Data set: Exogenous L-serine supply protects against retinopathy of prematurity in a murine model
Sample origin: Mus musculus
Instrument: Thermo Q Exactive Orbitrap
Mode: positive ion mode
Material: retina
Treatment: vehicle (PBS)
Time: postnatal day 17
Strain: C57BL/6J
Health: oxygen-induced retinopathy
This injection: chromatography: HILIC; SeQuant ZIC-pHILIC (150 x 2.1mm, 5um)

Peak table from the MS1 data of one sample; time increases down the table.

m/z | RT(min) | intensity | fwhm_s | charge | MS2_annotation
168.0682 | 11.11 | 5.3e5 | 64 | - |
130.0860 | 11.11 | 3.5e5 | 14 | - |
165.0208 | 11.17 | 4.6e5 | 49 | - |
263.0727 | 11.17 | 3.0e5 | 12 | - |
219.0966 | 11.20 | 2.5e6 | 10 | 1 |
129.0655 | 11.29 | 1.8e6 | 11 | 1 |
125.9957 | 11.29 | 1.3e6 | 9 | - |
126.0480 | 11.29 | 3.8e5 | 8 | 1 |
126.0470 | 11.32 | 1.5e6 | 6 | 1 |
252.0389 | 11.32 | 5.0e5 | 19 | - |
143.0481 | 11.32 | 4.8e5 | 19 | - |
628.0741 | 11.32 | 3.4e5 | 15 | 1 |
148.0922 | 11.35 | 6.6e5 | 8 | 1 |
148.0598 | 11.37 | 7.5e7 | 18 | 1 |
130.0495 | 11.37 | 2.5e7 | 18 | 1 |
84.0448 | 11.37 | 2.0e7 | 18 | 1 |
108.0115 | 11.37 | 2.2e6 | 21 | - |
523.1030 | 11.37 | 1.4e6 | 17 | - |
154.0736 | 11.37 | 7.2e5 | 18 | - |
648.1176 | 11.37 | 5.8e5 | 14 | 1 |
127.0188 | 11.37 | 4.2e5 | 22 | - |
773.1319 | 11.37 | 3.7e5 | 14 | 1 |
89.0552 | 11.37 | 2.7e5 | 17 | - |
126.0217 | 11.40 | 1.5e8 | 21 | 1 |
251.0356 | 11.40 | 1.3e7 | 19 | - |
501.0644 | 11.40 | 3.5e6 | 17 | 1 |
127.0250 | 11.40 | 3.4e6 | 21 | - |
626.0792 | 11.40 | 1.8e6 | 15 | - |
273.0740 | 11.40 | 5.9e5 | 17 | 1 |
148.0280 | 11.40 | 5.0e5 | 6 | 1 |
751.0938 | 11.40 | 4.4e5 | 15 | 1 |
198.0881 | 11.40 | 3.7e5 | 14 | - |
127.0211 | 11.42 | 1.1e6 | 21 | - |
376.0500 | 11.44 | 1.7e6 | 17 | - |
125.9959 | 11.44 | 1.3e6 | 12 | - |
253.0313 | 11.44 | 1.0e6 | 19 | - |
259.0584 | 11.44 | 3.8e5 | 16 | - |
876.1078 | 11.44 | 2.8e5 | 14 | 1 |
148.0267 | 11.46 | 5.4e5 | 10 | 1 |
98.9844 | 11.46 | 3.1e5 | 18 | - |
509.0875 | 11.46 | 3.0e5 | 10 | - |
126.0470 | 11.48 | 1.4e6 | 9 | - |
148.0922 | 11.48 | 6.3e5 | 8 | - |
102.0551 | 11.50 | 5.6e6 | 21 | 1 |
247.1391 | 11.50 | 3.3e5 | 9 | - |
191.1018 | 11.53 | 1.1e6 | 10 | 1 | C7H15N2O4+
120.0655 | 11.55 | 1.0e7 | 12 | 1 |
74.0605 | 11.55 | 2.9e6 | 12 | 1 |
125.0760 | 11.57 | 7.5e5 | 12 | - |
134.0444 | 11.59 | 5.4e6 | 16 | - |
88.0397 | 11.59 | 1.0e6 | 16 | - |
74.0242 | 11.59 | 3.1e5 | 16 | - |
170.0917 | 11.61 | 5.7e6 | 13 | 1 |
212.0422 | 11.61 | 2.3e6 | 11 | 1 | C4H11N3O5P+
132.0762 | 11.61 | 4.3e5 | 12 | - |
405.0083 | 11.61 | 3.2e5 | 12 | - |
126.0482 | 11.61 | 3.2e5 | 8 | - |
90.0553 | 11.63 | 3.2e6 | 10 | 1 |
132.0374 | 11.66 | 2.6e5 | 7 | - |
104.0707 | 11.68 | 5.9e6 | 11 | 1 |
132.0652 | 11.70 | 3.9e7 | 12 | 1 |
86.0604 | 11.70 | 4.6e6 | 11 | 1 |
133.0686 | 11.70 | 2.0e6 | 11 | 1 |
144.0651 | 11.70 | 9.4e5 | 4 | - |
114.0550 | 11.70 | 5.0e5 | 11 | - |
68.0500 | 11.70 | 3.4e5 | 11 | - |
76.0762 | 11.70 | 3.0e5 | 13 | - |
162.0761 | 11.75 | 2.7e6 | 10 | 1 |
163.1522 | 11.77 | 4.2e5 | 11 | - |
85.0288 | 11.77 | 3.3e5 | 6 | - |
162.6810 | 11.77 | 3.1e5 | 14 | - |
162.1489 | 11.79 | 5.3e6 | 8 | 1 |
144.0652 | 11.79 | 1.9e6 | 10 | 1 |
103.0392 | 11.79 | 1.0e6 | 11 | - |
162.0724 | 11.79 | 7.1e5 | 8 | - |
162.1477 | 11.79 | 6.7e5 | 14 | - |
298.0515 | 11.79 | 5.0e5 | 11 | - |
87.0444 | 11.79 | 4.1e5 | 7 | - |
161.5460 | 11.79 | 3.7e5 | 11 | 2 |
162.1117 | 11.81 | 7.0e8 | 13 | 1 | C7H16NO3+
102.0915 | 11.81 | 4.3e6 | 11 | 1 | C5H12NO+
146.1172 | 11.81 | 3.4e6 | 12 | 1 |
163.1092 | 11.81 | 1.9e6 | 13 | 1 |
163.0771 | 11.81 | 4.6e5 | 11 | - |
161.5436 | 11.81 | 3.9e5 | 14 | 2 |
162.6828 | 11.81 | 3.7e5 | 11 | - |
162.6798 | 11.81 | 3.4e5 | 11 | - |
98.0603 | 11.81 | 3.0e5 | 11 | - |
162.0759 | 11.84 | 3.3e6 | 10 | 1 |
162.1499 | 11.86 | 4.0e6 | 17 | - |
186.1053 | 11.86 | 2.8e5 | 10 | - |
161.5468 | 11.86 | 2.7e5 | 5 | - |
230.0949 | 11.91 | 1.7e6 | 10 | 1 |
156.0765 | 11.91 | 4.3e5 | 17 | - |
261.1434 | 11.91 | 4.0e5 | 10 | - |
245.1123 | 11.91 | 2.7e5 | 7 | - |
205.0811 | 11.93 | 4.5e6 | 8 | 1 | Glutamylglycine, C7H12N2O5 [M+H]+
132.0486 | 11.93 | 1.0e6 | 4 | - |
188.0547 | 11.93 | 2.7e5 | 7 | - |
276.1179 | 11.95 | 1.1e7 | 7 | 1 | C10H18N3O6+
231.1443 | 11.95 | 5.2e5 | 8 | - |
298.0999 | 11.95 | 4.4e5 | 7 | - |
94.0624 | 11.95 | 3.4e5 | 7 | - |
231.1694 | 11.98 | 3.1e5 | 11 | - |
90.0553 | 12.02 | 2.1e7 | 17 | 1 |
132.1035 | 12.02 | 7.2e6 | 7 | - |
87.0790 | 12.02 | 5.3e5 | 7 | - |
158.1535 | 12.02 | 3.6e5 | 14 | - |
131.6601 | 12.05 | 5.6e5 | 16 | - |
132.4945 | 12.05 | 5.2e5 | 16 | - |
132.0763 | 12.07 | 9.3e8 | 16 | 1 |
133.0735 | 12.07 | 9.5e6 | 16 | 1 |
114.0663 | 12.07 | 8.3e6 | 15 | 1 |
84.5575 | 12.07 | 2.7e5 | 9 | - |
263.1453 | 12.09 | 7.5e6 | 9 | 1 |
131.6582 | 12.09 | 4.4e5 | 15 | - |
132.4964 | 12.09 | 3.9e5 | 15 | - |
115.0503 | 12.09 | 3.8e5 | 12 | - |
154.0582 | 12.09 | 2.9e5 | 9 | - |
136.0478 | 12.09 | 2.8e5 | 6 | - |
90.0400 | 12.09 | 2.6e5 | 17 | - |
132.1034 | 12.11 | 8.3e6 | 8 | 1 |
72.0558 | 12.13 | 4.5e5 | 13 | - |
87.0557 | 12.13 | 2.8e5 | 16 | - |
132.1040 | 12.15 | 6.8e6 | 7 | 1 |
147.1077 | 12.15 | 4.8e5 | 13 | - |
130.0763 | 12.15 | 3.7e5 | 13 | - |
162.0753 | 12.15 | 2.8e5 | 15 | - |
147.0759 | 12.20 | 7.5e7 | 12 | 1 | C5H10N2O3 [M+H]+
169.0577 | 12.20 | 1.2e6 | 8 | - |
229.1538 | 12.20 | 8.6e5 | 13 | 1 |
130.0497 | 12.22 | 5.8e7 | 10 | 1 |
84.0448 | 12.22 | 1.9e7 | 12 | 1 |
132.1045 | 12.22 | 2.9e6 | 6 | - |
101.0712 | 12.22 | 9.4e5 | 10 | - |
133.0603 | 12.22 | 7.9e5 | 13 | - |
148.0729 | 12.22 | 4.2e5 | 12 | - |
102.0552 | 12.22 | 2.8e5 | 12 | - |
235.0916 | 12.22 | 2.6e5 | 10 | - |
126.0219 | 12.26 | 1.1e6 | 27 | 1 |
168.0431 | 12.31 | 9.7e5 | 9 | - |
129.0657 | 12.33 | 1.4e7 | 10 | 1 |
110.0271 | 12.33 | 6.9e6 | 10 | 1 |
217.1287 | 12.33 | 3.5e6 | 10 | 1 |
83.0608 | 12.33 | 2.6e6 | 11 | 1 |
241.1537 | 12.33 | 1.0e6 | 18 | 1 |
92.0168 | 12.33 | 4.2e5 | 10 | - |
489.1132 | 12.42 | 1.3e6 | 9 | 1 | C14H27N4O11P2+
118.0792 | 12.42 | 7.1e5 | 21 | - |
120.0655 | 12.42 | 2.7e5 | 56 | - |
112.0506 | 12.44 | 4.3e5 | 10 | - |
245.0600 | 12.44 | 2.6e5 | 9 | - |
118.0862 | 12.50 | 5.5e6 | 11 | 1 |
100.0759 | 12.50 | 1.1e6 | 11 | 1 |
258.1826 | 12.50 | 3.4e5 | 18 | 1 |
350.1545 | 12.52 | 1.2e6 | 10 | 1 |
305.0968 | 12.56 | 8.5e6 | 8 | 1 |
148.0599 | 12.56 | 4.8e6 | 8 | 1 |
124.9998 | 12.56 | 4.6e5 | 6 | - |
327.0786 | 12.56 | 3.7e5 | 10 | 1 |
287.0863 | 12.56 | 3.1e5 | 8 | - |
98.9845 | 12.56 | 2.9e5 | 10 | - |
258.1091 | 12.58 | 1.1e8 | 11 | 1 | C8H21NO6P+
104.1071 | 12.58 | 4.5e6 | 10 | 1 |
184.0727 | 12.58 | 1.0e6 | 11 | 1 | C5H15NO4P+
259.1062 | 12.58 | 2.7e5 | 11 | - |
484.1152 | 12.60 | 1.1e6 | 15 | 1 |
336.0862 | 12.60 | 4.0e5 | 10 | 1 |
176.1023 | 12.62 | 3.3e6 | 11 | 1 |
132.0489 | 12.62 | 6.3e5 | 15 | - |
146.1168 | 12.64 | 3.1e7 | 12 | 1 |
106.0500 | 12.67 | 5.8e6 | 11 | 1 |
88.0397 | 12.69 | 6.6e5 | 11 | - |
364.0639 | 12.69 | 5.0e5 | 11 | 1 |
156.0762 | 12.71 | 1.3e7 | 14 | 1 |
76.0398 | 12.71 | 8.4e6 | 11 | 1 |
110.0713 | 12.71 | 4.5e6 | 14 | 1 |
165.0874 | 12.71 | 4.1e6 | 11 | - |
118.0791 | 12.71 | 1.2e6 | 11 | - |
276.1907 | 12.71 | 6.2e5 | 9 | 1 |
146.0606 | 12.74 | 1.4e6 | 7 | 1 |
83.0608 | 12.74 | 9.1e5 | 14 | - |
176.1275 | 12.74 | 3.3e5 | 12 | - |
146.0919 | 12.78 | 2.4e8 | 11 | 1 |
86.0604 | 12.78 | 8.0e6 | 11 | 1 |
128.0817 | 12.78 | 3.9e6 | 10 | 1 | C5H10N3O+
147.0890 | 12.78 | 2.6e6 | 11 | 1 |
87.0445 | 12.78 | 9.3e5 | 11 | 1 |
104.0708 | 12.78 | 4.3e5 | 11 | - |
111.0554 | 12.78 | 2.9e5 | 11 | - |
189.1226 | 12.81 | 4.9e5 | 10 | 1 |
118.0610 | 12.85 | 3.9e7 | 11 | 1 |
119.0644 | 12.85 | 1.2e6 | 10 | - |
146.1248 | 12.85 | 8.6e5 | 8 | - |
447.0664 | 12.88 | 4.2e5 | 10 | 1 |
101.0348 | 12.88 | 3.7e5 | 10 | - |
119.0581 | 12.88 | 3.5e5 | 10 | - |
277.1019 | 12.90 | 8.3e6 | 8 | 1 | .gamma.-Glutamyl-L-glutamic Acid, C10H16N2O7 [M+H]+
216.0623 | 12.90 | 1.5e6 | 10 | 1 |
152.0483 | 12.90 | 1.4e6 | 10 | 1 |
